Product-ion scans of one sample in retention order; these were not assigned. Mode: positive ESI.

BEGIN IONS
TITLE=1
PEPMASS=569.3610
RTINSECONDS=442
569.361 100
533.353 7
165.092 4
142.944 4
533.309 3
END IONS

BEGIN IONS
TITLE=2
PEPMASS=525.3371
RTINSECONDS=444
525.335 100
184.078 15
496.332 7
341.308 4
489.324 3
117.095 3
104.113 3
389.221 3
142.943 2
331.182 2
86.102 2
496.840 2
131.075 2
END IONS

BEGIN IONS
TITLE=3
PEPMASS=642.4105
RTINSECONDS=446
642.410 100
469.366 38
165.095 25
606.396 16
607.400 12
606.898 12
131.073 11
470.373 5
357.232 5
539.279 4
103.081 4
346.267 4
END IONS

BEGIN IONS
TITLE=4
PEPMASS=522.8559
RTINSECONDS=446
184.077 100
496.841 36
389.212 31
489.326 25
104.110 22
496.327 22
END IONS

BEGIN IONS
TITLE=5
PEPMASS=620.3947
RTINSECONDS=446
620.396 100
584.385 22
584.881 12
131.074 10
585.394 6
353.204 5
117.094 4
321.241 3
617.378 3
259.142 3
81.038 3
103.077 3
413.978 2
584.831 2
END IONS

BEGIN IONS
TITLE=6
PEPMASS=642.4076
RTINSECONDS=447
642.408 100
469.365 17
165.095 14
606.396 13
606.898 10
117.096 6
131.075 6
470.364 5
607.403 4
199.027 3
END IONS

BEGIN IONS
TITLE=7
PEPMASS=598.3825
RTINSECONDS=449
598.381 100
562.374 6
131.075 5
562.873 5
117.096 4
563.375 4
175.139 2
103.083 2
419.226 2
595.289 1
END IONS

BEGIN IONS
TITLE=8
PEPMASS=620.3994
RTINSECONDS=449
620.395 100
584.389 11
584.886 4
117.098 4
131.074 3
617.365 2
591.396 2
618.393 2
87.053 2
540.002 2
END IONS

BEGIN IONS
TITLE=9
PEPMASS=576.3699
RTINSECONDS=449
576.369 100
540.360 16
540.864 11
131.074 5
117.094 4
541.856 3
547.364 2
END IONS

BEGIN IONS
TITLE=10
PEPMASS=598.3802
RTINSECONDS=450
598.381 100
117.096 5
562.375 5
361.183 3
562.869 2
175.137 2
569.889 1
419.223 1
131.074 1
563.375 1
103.043 1
477.253 1
233.178 1
313.194 1
595.288 1
569.373 1
535.307 1
536.321 1
562.339 1
END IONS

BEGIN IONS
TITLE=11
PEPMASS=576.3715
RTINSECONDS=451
576.369 100
540.358 5
540.863 4
117.096 4
541.373 3
131.074 3
573.355 2
574.378 2
547.865 2
573.396 2
175.134 2
545.370 2
99.085 1
END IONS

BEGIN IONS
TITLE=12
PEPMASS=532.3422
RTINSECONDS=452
532.341 100
496.332 34
496.834 22
497.334 10
131.075 6
117.094 3
END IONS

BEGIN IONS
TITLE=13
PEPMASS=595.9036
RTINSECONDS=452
569.378 100
117.096 77
175.138 64
562.384 46
593.349 41
569.885 35
419.227 34
525.349 28
115.078 26
303.142 26
157.118 25
535.308 24
END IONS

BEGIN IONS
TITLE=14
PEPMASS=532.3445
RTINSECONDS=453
532.342 100
496.332 40
496.831 30
497.337 13
131.074 8
497.843 5
END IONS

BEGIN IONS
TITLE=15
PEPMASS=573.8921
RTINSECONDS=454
276.068 100
547.361 96
117.096 92
491.283 80
175.135 64
540.321 58
99.086 48
108.092 48
313.202 45
549.310 45
570.367 42
END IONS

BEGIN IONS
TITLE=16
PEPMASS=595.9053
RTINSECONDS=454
117.096 100
569.878 58
569.376 57
477.276 43
87.049 36
535.320 34
313.202 33
562.390 30
562.878 30
419.227 29
END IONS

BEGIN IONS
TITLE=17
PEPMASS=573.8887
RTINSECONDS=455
117.095 100
540.360 97
547.376 79
175.138 66
433.238 60
END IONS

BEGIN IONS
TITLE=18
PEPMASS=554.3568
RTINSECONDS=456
554.356 100
518.847 5
175.140 4
518.343 3
447.262 3
525.365 3
117.098 3
87.050 2
331.173 2
END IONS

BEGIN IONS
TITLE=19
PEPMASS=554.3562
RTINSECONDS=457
554.355 100
525.352 4
131.075 4
525.856 3
518.857 3
498.995 2
233.180 2
END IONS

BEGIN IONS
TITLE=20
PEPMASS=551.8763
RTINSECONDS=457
175.140 100
117.098 84
389.210 74
525.864 69
525.356 51
END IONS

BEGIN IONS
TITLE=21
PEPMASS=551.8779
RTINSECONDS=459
117.096 100
525.856 84
518.342 69
525.364 60
END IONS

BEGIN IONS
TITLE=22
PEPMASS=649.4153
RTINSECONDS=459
649.418 100
613.407 18
613.901 15
131.075 11
647.455 5
614.923 4
614.406 3
END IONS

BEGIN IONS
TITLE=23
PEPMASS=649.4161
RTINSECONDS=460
649.414 100
613.399 8
613.904 5
647.439 5
117.097 5
131.073 3
647.401 3
103.079 3
175.135 3
646.473 3
END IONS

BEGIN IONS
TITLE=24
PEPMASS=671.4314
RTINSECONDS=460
671.429 100
635.415 6
175.137 5
117.095 4
131.074 3
END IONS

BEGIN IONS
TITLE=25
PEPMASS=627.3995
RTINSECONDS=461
627.402 100
591.895 10
591.393 8
175.136 5
131.074 5
592.396 4
117.095 3
624.377 2
END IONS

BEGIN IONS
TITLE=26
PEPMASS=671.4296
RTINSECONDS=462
671.429 100
117.096 8
131.073 4
348.283 3
103.043 3
391.197 3
233.175 3
333.156 3
636.422 3
389.252 2
487.322 2
186.127 2
507.280 2
635.925 2
642.924 2
175.134 2
635.427 2
END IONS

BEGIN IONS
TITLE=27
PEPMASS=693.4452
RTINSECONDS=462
693.443 100
157.109 4
103.044 4
117.095 4
175.136 4
667.387 3
657.407 3
133.088 3
131.074 3
END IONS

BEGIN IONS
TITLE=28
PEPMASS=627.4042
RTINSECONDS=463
627.403 100
117.096 6
591.890 3
175.136 3
591.392 2
598.396 2
477.267 2
419.228 2
131.076 2
535.314 2
593.353 2
233.179 2
598.909 1
103.078 1
147.070 1
389.253 1
625.387 1
99.085 1
209.101 1
101.097 1
81.037 1
487.317 1
END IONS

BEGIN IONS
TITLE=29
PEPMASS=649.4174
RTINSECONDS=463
649.416 100
117.095 4
471.381 3
157.126 3
175.139 3
313.206 2
579.344 2
647.430 2
347.165 2
620.917 2
620.412 2
405.202 2
103.041 2
621.420 1
131.074 1
233.184 1
191.099 1
561.333 1
END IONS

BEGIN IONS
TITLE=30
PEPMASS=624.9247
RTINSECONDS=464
622.025 100
117.096 50
175.137 33
591.392 24
593.342 21
623.370 20
623.027 19
131.076 17
157.126 17
361.188 16
205.110 16
477.269 16
621.404 13
598.391 13
419.225 13
103.042 12
147.074 12
535.305 12
323.195 10
157.107 10
END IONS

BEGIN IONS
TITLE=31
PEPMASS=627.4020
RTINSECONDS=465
627.402 100
117.096 5
175.139 3
598.401 3
131.075 2
233.177 2
591.396 2
598.906 2
331.213 2
361.187 2
419.226 2
99.085 1
535.312 1
599.403 1
593.342 1
477.270 1
87.050 1
59.058 1
157.107 1
371.246 1
255.160 1
387.233 1
447.293 1
END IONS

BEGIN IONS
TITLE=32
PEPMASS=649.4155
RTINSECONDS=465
649.416 100
117.096 6
471.381 4
131.076 3
647.421 3
233.177 3
579.336 3
347.160 2
175.135 2
405.207 2
620.919 2
472.393 2
313.197 2
157.125 2
371.242 2
621.409 2
289.128 2
389.254 2
521.300 1
463.254 1
END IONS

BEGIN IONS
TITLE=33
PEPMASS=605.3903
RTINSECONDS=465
605.389 100
165.095 7
175.136 3
117.095 3
576.395 3
375.199 2
569.377 2
157.107 2
433.239 2
549.320 2
99.084 2
569.877 2
103.046 2
317.161 1
331.212 1
491.278 1
603.412 1
371.239 1
447.301 1
576.887 1
108.089 1
115.083 1
471.354 1
602.049 1
END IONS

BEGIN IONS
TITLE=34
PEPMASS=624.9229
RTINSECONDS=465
622.026 100
117.095 44
598.404 33
621.418 25
233.177 19
477.268 17
598.900 17
175.134 16
593.350 16
361.184 15
623.030 15
419.227 13
103.042 13
622.381 12
255.161 12
291.222 12
108.091 12
389.257 11
313.194 11
591.901 11
165.067 10
186.128 10
535.321 10
157.108 10
END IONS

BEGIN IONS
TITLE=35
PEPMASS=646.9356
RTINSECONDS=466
643.421 100
471.386 93
117.095 56
175.139 44
645.413 36
463.252 34
638.377 31
620.412 29
613.900 28
186.128 28
643.932 28
621.425 25
313.202 25
END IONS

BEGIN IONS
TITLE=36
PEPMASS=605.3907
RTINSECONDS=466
605.389 100
165.095 4
117.095 3
375.198 3
103.043 2
576.387 2
603.402 2
233.173 1
491.283 1
433.237 1
331.211 1
569.381 1
549.326 1
175.136 1
576.891 1
99.085 1
216.104 1
317.156 1
447.285 1
END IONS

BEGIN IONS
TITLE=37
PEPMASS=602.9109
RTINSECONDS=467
175.136 100
576.382 82
165.094 61
433.241 59
549.317 56
375.205 55
491.285 53
131.074 51
550.332 49
103.041 47
99.087 44
108.092 41
601.357 41
161.084 40
505.341 40
117.098 37
389.255 37
118.099 33
599.403 33
447.298 33
END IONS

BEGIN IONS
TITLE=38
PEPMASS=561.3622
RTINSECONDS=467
561.364 100
525.352 34
525.854 26
526.360 9
519.313 5
526.852 5
131.074 5
99.085 4
END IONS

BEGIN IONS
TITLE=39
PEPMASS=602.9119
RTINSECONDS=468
117.097 100
165.094 99
576.384 80
317.158 62
599.911 60
175.137 54
375.204 51
599.417 51
569.374 47
END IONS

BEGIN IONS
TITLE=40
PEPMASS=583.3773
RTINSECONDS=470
583.375 100
554.375 6
554.872 4
447.265 3
389.220 2
389.261 2
371.234 2
563.333 2
505.333 2
END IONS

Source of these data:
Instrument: impact
Preparation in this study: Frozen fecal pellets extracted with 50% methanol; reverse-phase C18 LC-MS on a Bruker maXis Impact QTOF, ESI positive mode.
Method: LC-MS C18 positive ESI, maXis Impact
Run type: pooled QC
